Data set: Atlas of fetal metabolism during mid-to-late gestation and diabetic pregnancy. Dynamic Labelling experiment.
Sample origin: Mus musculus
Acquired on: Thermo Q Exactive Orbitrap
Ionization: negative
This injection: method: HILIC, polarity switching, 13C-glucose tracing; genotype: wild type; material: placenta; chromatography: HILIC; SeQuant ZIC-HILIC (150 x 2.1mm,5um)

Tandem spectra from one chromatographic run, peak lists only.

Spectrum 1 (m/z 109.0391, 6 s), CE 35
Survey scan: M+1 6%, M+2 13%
**Major, > 40 %** 101.7223; 78.5703; 76.1920; 75.9834; 65.0768; 63.4040; 57.4607; 55.8735; 52.9891; 52.1949

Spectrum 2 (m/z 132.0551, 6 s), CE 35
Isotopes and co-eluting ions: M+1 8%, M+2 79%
**Major, > 40 %** 115.9191
**Minor, ≤ 10 %** 106.0391; 91.0284; 68.9940

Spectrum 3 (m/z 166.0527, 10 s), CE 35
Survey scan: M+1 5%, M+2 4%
**Major, > 40 %** 166.0528
**Moderate, 10–40 %** 79.9557
**Minor, ≤ 10 %** 80.9637

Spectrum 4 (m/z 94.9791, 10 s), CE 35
**Major, > 40 %** 94.9790; 76.9685

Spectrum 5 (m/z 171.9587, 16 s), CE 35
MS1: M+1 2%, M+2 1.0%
**Major, > 40 %** 65.9946
**Moderate, 10–40 %** 70.9374

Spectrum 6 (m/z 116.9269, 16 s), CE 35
**Major, > 40 %** 116.9268
**Moderate, 10–40 %** 99.9241; 73.0280
**Minor, ≤ 10 %** 114.8603; 99.0786; 94.0841; 65.9336; 60.9916; 50.9392

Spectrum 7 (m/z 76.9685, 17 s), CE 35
**Major, > 40 %** 76.9685
**Minor, ≤ 10 %** 59.9657

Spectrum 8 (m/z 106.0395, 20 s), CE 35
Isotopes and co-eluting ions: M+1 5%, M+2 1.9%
**Major, > 40 %** 106.0395
**Moderate, 10–40 %** 65.0130
**Minor, ≤ 10 %** 71.9233; 64.0177

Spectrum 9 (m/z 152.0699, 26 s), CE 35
**Major, > 40 %** 152.0694; 142.9116; 122.0352; 122.0239; 106.9360; 60.9582; 53.9895; 50.9865

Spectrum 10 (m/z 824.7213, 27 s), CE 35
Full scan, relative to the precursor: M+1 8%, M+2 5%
**Major, > 40 %** 612.7935; 506.8311
**Moderate, 10–40 %** 502.9339; 499.9645; 400.8670; 108.0901; 96.1307; 71.8870

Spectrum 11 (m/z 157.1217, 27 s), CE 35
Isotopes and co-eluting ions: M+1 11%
**Major, > 40 %** 157.1218
**Moderate, 10–40 %** 113.0592
**Minor, ≤ 10 %** 141.0310; 130.0398

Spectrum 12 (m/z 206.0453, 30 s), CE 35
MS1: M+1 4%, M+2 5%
**Major, > 40 %** 166.0528
**Minor, ≤ 10 %** 79.9558

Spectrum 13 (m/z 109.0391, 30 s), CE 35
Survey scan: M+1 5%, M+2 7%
**Major, > 40 %** 82.5419; 67.1063; 66.6316; 57.1114

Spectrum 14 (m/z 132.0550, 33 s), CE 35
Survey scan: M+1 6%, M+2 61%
**Major, > 40 %** 115.9191
**Minor, ≤ 10 %** 106.0392; 96.1031; 72.8937; 67.9327; 60.9311; 51.0762

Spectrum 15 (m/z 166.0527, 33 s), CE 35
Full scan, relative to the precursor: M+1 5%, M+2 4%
**Major, > 40 %** 166.0528
**Moderate, 10–40 %** 79.9557
**Minor, ≤ 10 %** 80.9637

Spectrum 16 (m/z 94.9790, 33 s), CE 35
**Major, > 40 %** 94.9790; 76.9685

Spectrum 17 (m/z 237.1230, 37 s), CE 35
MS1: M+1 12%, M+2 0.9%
**Major, > 40 %** 237.1233
**Moderate, 10–40 %** 193.1331
**Minor, ≤ 10 %** 218.8932; 166.0521; 128.8837; 85.9165; 78.9368

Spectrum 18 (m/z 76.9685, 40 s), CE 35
**Major, > 40 %** 76.9685
**Minor, ≤ 10 %** 59.9656

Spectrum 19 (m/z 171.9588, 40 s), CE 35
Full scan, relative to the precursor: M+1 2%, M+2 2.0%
**Major, > 40 %** 134.1183; 129.0548; 84.0417; 69.0058; 65.9947
**Moderate, 10–40 %** 58.0760

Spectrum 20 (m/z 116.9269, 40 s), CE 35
**Major, > 40 %** 116.9268
**Moderate, 10–40 %** 99.9241; 73.0280
**Minor, ≤ 10 %** 99.0070; 83.9861; 55.0549; 51.0671

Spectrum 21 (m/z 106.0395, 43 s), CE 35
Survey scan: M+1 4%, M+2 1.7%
**Major, > 40 %** 106.0394
**Moderate, 10–40 %** 65.0130; 64.0178
**Minor, ≤ 10 %** 97.9596; 81.9731

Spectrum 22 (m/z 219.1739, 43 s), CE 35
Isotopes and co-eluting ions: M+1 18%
**Major, > 40 %** 219.1741
**Minor, ≤ 10 %** 93.4928; 51.1740

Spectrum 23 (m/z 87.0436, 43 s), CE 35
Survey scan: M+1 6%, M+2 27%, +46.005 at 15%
**Major, > 40 %** 87.0435
**Minor, ≤ 10 %** 68.2725; 65.7364; 60.2245; 59.9689; 59.6736

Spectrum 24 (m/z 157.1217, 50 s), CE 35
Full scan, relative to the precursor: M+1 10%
**Major, > 40 %** 157.1217
**Moderate, 10–40 %** 113.0593
**Minor, ≤ 10 %** 154.8738; 130.0397

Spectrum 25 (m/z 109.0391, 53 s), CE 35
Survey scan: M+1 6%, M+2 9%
**Major, > 40 %** 82.9027; 77.1100; 58.0787; 54.0323; 51.9537

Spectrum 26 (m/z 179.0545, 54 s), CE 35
**Major, > 40 %** 179.0553; 115.6694; 80.6751; 75.6130

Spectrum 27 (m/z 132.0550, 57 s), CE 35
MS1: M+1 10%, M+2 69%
**Major, > 40 %** 115.9191
**Minor, ≤ 10 %** 91.0281; 72.8364; 70.8944; 68.8430; 66.3692

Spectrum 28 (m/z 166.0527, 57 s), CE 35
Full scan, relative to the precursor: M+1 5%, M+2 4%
**Major, > 40 %** 166.0528
**Moderate, 10–40 %** 79.9558
**Minor, ≤ 10 %** 80.9635

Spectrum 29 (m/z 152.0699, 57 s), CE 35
**Major, > 40 %** 122.0355; 100.2002; 85.7467; 80.0949; 66.1718; 66.1014

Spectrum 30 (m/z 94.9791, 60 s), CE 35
**Major, > 40 %** 94.9790; 76.9685

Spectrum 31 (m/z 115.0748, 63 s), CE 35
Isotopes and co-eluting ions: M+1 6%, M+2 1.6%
**Major, > 40 %** 115.0747
**Moderate, 10–40 %** 71.0487; 71.0123
**Minor, ≤ 10 %** 91.9937; 83.0409; 73.0393; 59.9837; 50.9947

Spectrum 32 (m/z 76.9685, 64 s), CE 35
**Major, > 40 %** 76.9685
**Minor, ≤ 10 %** 75.9606

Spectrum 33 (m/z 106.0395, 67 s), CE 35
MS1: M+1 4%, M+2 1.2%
**Major, > 40 %** 106.0394
**Moderate, 10–40 %** 65.0131
**Minor, ≤ 10 %** 71.0741; 64.9902; 64.0177

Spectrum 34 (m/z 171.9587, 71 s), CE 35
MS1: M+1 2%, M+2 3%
**Major, > 40 %** 163.9303; 134.1262; 65.9946; 51.0415

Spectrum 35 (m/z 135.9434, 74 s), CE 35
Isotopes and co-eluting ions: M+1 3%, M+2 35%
**Major, > 40 %** 135.9434; 109.9404

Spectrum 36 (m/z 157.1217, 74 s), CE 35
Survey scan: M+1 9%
**Major, > 40 %** 157.1218
**Moderate, 10–40 %** 113.0594
**Minor, ≤ 10 %** 130.0394; 127.0760; 79.0407

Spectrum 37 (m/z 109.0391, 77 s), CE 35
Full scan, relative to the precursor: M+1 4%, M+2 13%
**Major, > 40 %** 106.0561; 73.9375; 59.9386; 59.9229

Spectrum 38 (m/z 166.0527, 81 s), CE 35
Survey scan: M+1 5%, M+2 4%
**Major, > 40 %** 166.0528
**Moderate, 10–40 %** 79.9558
**Minor, ≤ 10 %** 80.9635

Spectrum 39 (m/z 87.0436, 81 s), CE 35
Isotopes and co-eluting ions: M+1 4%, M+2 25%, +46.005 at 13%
**Major, > 40 %** 87.0436
**Minor, ≤ 10 %** 63.4055

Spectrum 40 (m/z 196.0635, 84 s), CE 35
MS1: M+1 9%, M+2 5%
**Major, > 40 %** 196.0628
**Moderate, 10–40 %** 152.0368; 79.9557; 69.9447
**Minor, ≤ 10 %** 63.9359

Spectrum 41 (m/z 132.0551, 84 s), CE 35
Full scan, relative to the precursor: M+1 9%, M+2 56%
**Major, > 40 %** 115.9191
**Minor, ≤ 10 %** 106.0391; 67.0971; 50.9541

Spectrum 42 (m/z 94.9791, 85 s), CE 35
**Major, > 40 %** 94.9790; 76.9685

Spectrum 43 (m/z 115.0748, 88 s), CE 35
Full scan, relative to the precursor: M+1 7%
**Major, > 40 %** 115.0749
**Moderate, 10–40 %** 71.0487; 71.0122
**Minor, ≤ 10 %** 86.0244; 70.0026; 59.9158

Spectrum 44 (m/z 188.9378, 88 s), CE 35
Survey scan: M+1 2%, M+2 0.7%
**Major, > 40 %** 188.9378; 56.9943
**Moderate, 10–40 %** 114.9632; 59.9838
**Minor, ≤ 10 %** 177.0200; 162.9585; 117.0196; 80.0102

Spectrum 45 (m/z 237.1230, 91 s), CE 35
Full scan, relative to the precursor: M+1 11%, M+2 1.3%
**Major, > 40 %** 237.1233
**Moderate, 10–40 %** 193.1326
**Minor, ≤ 10 %** 213.8472; 66.8819

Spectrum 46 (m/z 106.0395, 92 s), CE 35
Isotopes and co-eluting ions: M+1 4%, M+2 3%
**Major, > 40 %** 106.0395
**Moderate, 10–40 %** 65.0130; 64.0176
**Minor, ≤ 10 %** 103.9554; 87.9786; 70.0152

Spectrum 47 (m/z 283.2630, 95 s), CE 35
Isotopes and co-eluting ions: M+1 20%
**Major, > 40 %** 283.2628
**Minor, ≤ 10 %** 283.3275

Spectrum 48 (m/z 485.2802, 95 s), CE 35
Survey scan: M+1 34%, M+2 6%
**Major, > 40 %** 485.2803
**Minor, ≤ 10 %** 469.2481; 53.9213; 53.9185

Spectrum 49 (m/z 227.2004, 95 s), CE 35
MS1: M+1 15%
**Major, > 40 %** 227.2004

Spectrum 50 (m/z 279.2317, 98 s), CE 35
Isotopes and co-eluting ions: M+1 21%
**Major, > 40 %** 279.2316
**Minor, ≤ 10 %** 261.2210

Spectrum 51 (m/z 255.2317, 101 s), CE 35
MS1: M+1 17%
**Major, > 40 %** 255.2319
**Minor, ≤ 10 %** 237.2193

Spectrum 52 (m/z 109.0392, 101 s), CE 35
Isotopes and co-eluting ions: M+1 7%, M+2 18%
**Major, > 40 %** 98.6427; 91.1858; 55.9628; 50.7010
**Moderate, 10–40 %** 55.2562

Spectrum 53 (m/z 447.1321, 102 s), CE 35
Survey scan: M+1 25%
**Major, > 40 %** 447.1323
**Minor, ≤ 10 %** 320.0575; 225.0052; 202.8842; 158.9249; 148.9992; 126.9022; 118.9397; 78.9574

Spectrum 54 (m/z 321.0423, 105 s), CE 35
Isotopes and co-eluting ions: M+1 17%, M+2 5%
**Major, > 40 %** 242.0893; 121.0278
**Moderate, 10–40 %** 122.0313; 120.0526; 119.0486; 80.9637; 79.9558
**Minor, ≤ 10 %** 215.8526; 136.0470; 135.0439

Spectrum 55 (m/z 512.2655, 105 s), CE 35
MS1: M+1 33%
**Major, > 40 %** 166.3410; 139.0183; 107.4734; 97.4806; 91.1827; 77.0030; 67.2049; 59.6933; 59.4532; 57.1435

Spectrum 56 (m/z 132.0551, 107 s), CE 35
**Major, > 40 %** 115.9191
**Minor, ≤ 10 %** 89.3016; 60.5800; 55.1897; 51.8019

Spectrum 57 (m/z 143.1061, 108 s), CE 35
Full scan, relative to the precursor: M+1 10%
**Major, > 40 %** 143.1060
**Minor, ≤ 10 %** 103.9468; 99.0436; 59.0168; 51.9630

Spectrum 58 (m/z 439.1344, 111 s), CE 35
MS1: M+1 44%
**Major, > 40 %** 136.0465; 135.0435
**Moderate, 10–40 %** 156.0849; 124.0101; 106.0684; 78.9575

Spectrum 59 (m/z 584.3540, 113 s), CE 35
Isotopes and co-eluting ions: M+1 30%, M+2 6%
**Major, > 40 %** 283.2629; 152.9942
**Moderate, 10–40 %** 180.0178; 124.9993; 78.9575
**Minor, ≤ 10 %** 437.2651; 179.0099; 163.0149; 111.9551; 96.9680

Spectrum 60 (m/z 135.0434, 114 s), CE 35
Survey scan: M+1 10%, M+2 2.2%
**Major, > 40 %** 135.0434
**Minor, ≤ 10 %** 116.0467; 108.0200; 107.0679; 107.0484; 91.0535; 91.0171; 81.0945

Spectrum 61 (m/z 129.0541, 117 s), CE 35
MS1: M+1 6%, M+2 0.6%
**Major, > 40 %** 129.0541
**Moderate, 10–40 %** 68.9942; 58.9922
**Minor, ≤ 10 %** 101.0593

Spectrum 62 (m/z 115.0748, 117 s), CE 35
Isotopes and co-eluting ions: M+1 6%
**Major, > 40 %** 115.0748
**Minor, ≤ 10 %** 71.0487; 71.0124

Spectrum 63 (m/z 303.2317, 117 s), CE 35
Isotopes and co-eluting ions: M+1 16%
**Major, > 40 %** 303.2296; 293.0331; 288.2087; 284.9731; 79.9556; 59.0123

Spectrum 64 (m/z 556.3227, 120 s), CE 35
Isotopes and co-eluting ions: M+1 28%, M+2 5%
**Major, > 40 %** 255.2319; 152.9942
**Moderate, 10–40 %** 180.0180; 124.9994; 78.9575
**Minor, ≤ 10 %** 464.2765; 409.2346; 163.0149; 111.9550; 96.9682

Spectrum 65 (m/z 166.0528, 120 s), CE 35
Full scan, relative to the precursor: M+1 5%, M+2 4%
**Major, > 40 %** 81.9516
**Moderate, 10–40 %** 153.0049; 81.9597
**Minor, ≤ 10 %** 107.0148; 82.9593; 61.9805

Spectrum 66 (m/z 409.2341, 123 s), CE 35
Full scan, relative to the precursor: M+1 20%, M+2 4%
**Major, > 40 %** 152.9942
**Moderate, 10–40 %** 78.9575
**Minor, ≤ 10 %** 255.2310; 171.0048; 96.9679

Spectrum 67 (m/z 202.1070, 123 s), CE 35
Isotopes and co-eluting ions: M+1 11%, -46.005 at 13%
**Major, > 40 %** 202.1068; 187.0828; 130.0858; 88.0388; 59.0122
**Moderate, 10–40 %** 158.1163; 116.0697; 74.0235; 71.0123; 59.9838

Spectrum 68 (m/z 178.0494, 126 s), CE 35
**Major, > 40 %** 138.6465; 129.6026; 118.5014; 111.4284; 83.4090; 74.9318; 67.6950; 64.2760; 61.1028; 56.8533

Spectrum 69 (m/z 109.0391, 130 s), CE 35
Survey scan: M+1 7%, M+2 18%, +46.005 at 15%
**Major, > 40 %** 83.5011; 62.2361; 52.9418

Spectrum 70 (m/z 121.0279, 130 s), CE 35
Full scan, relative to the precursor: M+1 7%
**Major, > 40 %** 121.0279
**Minor, ≤ 10 %** 108.0201; 93.0332; 79.9559

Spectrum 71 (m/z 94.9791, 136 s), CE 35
**Major, > 40 %** 94.9790; 76.9685

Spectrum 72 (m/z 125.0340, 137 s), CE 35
**Major, > 40 %** 125.0339
**Moderate, 10–40 %** 97.0279; 69.0331; 50.0654

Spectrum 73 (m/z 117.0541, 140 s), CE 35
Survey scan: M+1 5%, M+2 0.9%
**Major, > 40 %** 117.0541; 71.0487
**Moderate, 10–40 %** 99.9241; 73.0279; 59.0123
**Minor, ≤ 10 %** 99.0069; 90.0084; 60.9915

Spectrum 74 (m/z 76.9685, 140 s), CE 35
**Major, > 40 %** 76.9685
**Minor, ≤ 10 %** 59.9658

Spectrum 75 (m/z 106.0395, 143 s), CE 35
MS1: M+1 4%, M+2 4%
**Major, > 40 %** 106.0395
**Moderate, 10–40 %** 65.0131; 64.0178
**Minor, ≤ 10 %** 100.7414; 83.3420; 80.5091; 52.4585

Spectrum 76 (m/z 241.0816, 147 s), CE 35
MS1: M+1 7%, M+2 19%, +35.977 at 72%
**Major, > 40 %** 101.0423; 94.9239; 58.0504

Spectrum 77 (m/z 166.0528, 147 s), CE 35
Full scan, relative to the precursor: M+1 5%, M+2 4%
**Major, > 40 %** 166.0528
**Moderate, 10–40 %** 79.9558
**Minor, ≤ 10 %** 80.9637

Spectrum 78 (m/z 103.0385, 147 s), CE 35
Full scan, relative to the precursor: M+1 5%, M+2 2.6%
**Major, > 40 %** 103.0384
**Moderate, 10–40 %** 57.0331
**Minor, ≤ 10 %** 101.0229; 85.0279

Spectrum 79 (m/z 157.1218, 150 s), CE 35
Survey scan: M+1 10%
**Major, > 40 %** 157.1219
**Moderate, 10–40 %** 113.0591
**Minor, ≤ 10 %** 142.9039; 134.9715; 130.0395; 113.0961; 57.0331

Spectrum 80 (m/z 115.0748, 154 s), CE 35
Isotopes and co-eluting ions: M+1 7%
**Major, > 40 %** 115.0748
**Moderate, 10–40 %** 71.0486; 71.0123
**Minor, ≤ 10 %** 73.0392

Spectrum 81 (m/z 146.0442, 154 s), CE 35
**Major, > 40 %** 146.0441; 102.0550

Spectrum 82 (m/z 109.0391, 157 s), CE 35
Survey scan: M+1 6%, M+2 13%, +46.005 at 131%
**Major, > 40 %** 83.0124
**Moderate, 10–40 %** 97.5879; 73.5707; 71.2742; 71.0118; 68.8260; 50.0089

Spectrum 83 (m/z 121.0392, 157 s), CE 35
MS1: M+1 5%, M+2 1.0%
**Major, > 40 %** 121.0391
**Moderate, 10–40 %** 93.0330; 79.9558
**Minor, ≤ 10 %** 116.9671; 107.9551; 81.9182; 78.9195; 65.9833; 56.9841

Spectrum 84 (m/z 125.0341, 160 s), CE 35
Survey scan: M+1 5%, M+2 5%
**Major, > 40 %** 125.0340
**Minor, ≤ 10 %** 96.9586; 65.9969

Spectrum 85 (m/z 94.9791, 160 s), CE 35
**Major, > 40 %** 94.9790; 76.9685

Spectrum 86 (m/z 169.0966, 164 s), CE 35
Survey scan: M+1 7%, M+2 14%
**Major, > 40 %** 169.0968
**Minor, ≤ 10 %** 150.9873; 125.0958; 123.0918; 112.0066; 71.0121

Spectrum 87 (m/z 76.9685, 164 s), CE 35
**Major, > 40 %** 76.9685
**Minor, ≤ 10 %** 59.9658

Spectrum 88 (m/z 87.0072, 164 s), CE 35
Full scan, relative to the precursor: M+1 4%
**Major, > 40 %** 87.0071
**Minor, ≤ 10 %** 73.7332; 71.6888; 61.1346; 54.1377

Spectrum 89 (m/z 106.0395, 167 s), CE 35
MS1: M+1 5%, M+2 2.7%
**Major, > 40 %** 106.0395
**Moderate, 10–40 %** 65.0129
**Minor, ≤ 10 %** 79.0285; 64.0179

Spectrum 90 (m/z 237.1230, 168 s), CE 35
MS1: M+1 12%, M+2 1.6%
**Major, > 40 %** 237.1234
**Moderate, 10–40 %** 193.1328
**Minor, ≤ 10 %** 166.0523; 124.0063; 111.9902

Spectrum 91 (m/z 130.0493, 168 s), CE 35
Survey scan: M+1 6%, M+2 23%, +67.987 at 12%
**Major, > 40 %** 88.0388
**Moderate, 10–40 %** 130.0494; 58.0283
**Minor, ≤ 10 %** 65.0130

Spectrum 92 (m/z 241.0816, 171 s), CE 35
**Major, > 40 %** 161.1076; 141.6523; 107.3171; 53.6441; 51.0533

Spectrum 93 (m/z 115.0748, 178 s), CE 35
**Major, > 40 %** 115.0748
**Moderate, 10–40 %** 73.0391; 71.0488; 71.0123
**Minor, ≤ 10 %** 112.9875; 85.0989

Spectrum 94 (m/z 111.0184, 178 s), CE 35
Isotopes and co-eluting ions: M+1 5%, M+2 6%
**Major, > 40 %** 68.9942
**Moderate, 10–40 %** 81.3623; 72.4577; 70.0287; 69.0331; 66.6868; 60.3489
**Minor, ≤ 10 %** 50.6862

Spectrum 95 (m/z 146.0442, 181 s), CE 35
**Major, > 40 %** 146.0441; 102.0543
**Moderate, 10–40 %** 120.0540; 99.0436; 84.0440; 65.9506

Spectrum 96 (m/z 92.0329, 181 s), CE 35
**Major, > 40 %** 92.0329
**Minor, ≤ 10 %** 90.0173; 75.9888; 74.0223; 65.0129

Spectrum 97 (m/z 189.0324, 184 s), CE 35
**Major, > 40 %** 164.9150; 147.0483; 121.0993; 90.0011; 57.9649

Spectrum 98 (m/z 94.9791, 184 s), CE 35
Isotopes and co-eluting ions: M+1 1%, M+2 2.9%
**Major, > 40 %** 94.9790; 76.9685

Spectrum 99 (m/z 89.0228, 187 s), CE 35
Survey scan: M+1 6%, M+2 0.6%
**Major, > 40 %** 89.0228
**Minor, ≤ 10 %** 87.0071; 72.9918; 71.0123

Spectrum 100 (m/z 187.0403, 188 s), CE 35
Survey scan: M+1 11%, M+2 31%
**Major, > 40 %** 187.0403; 115.0191
**Minor, ≤ 10 %** 71.0123
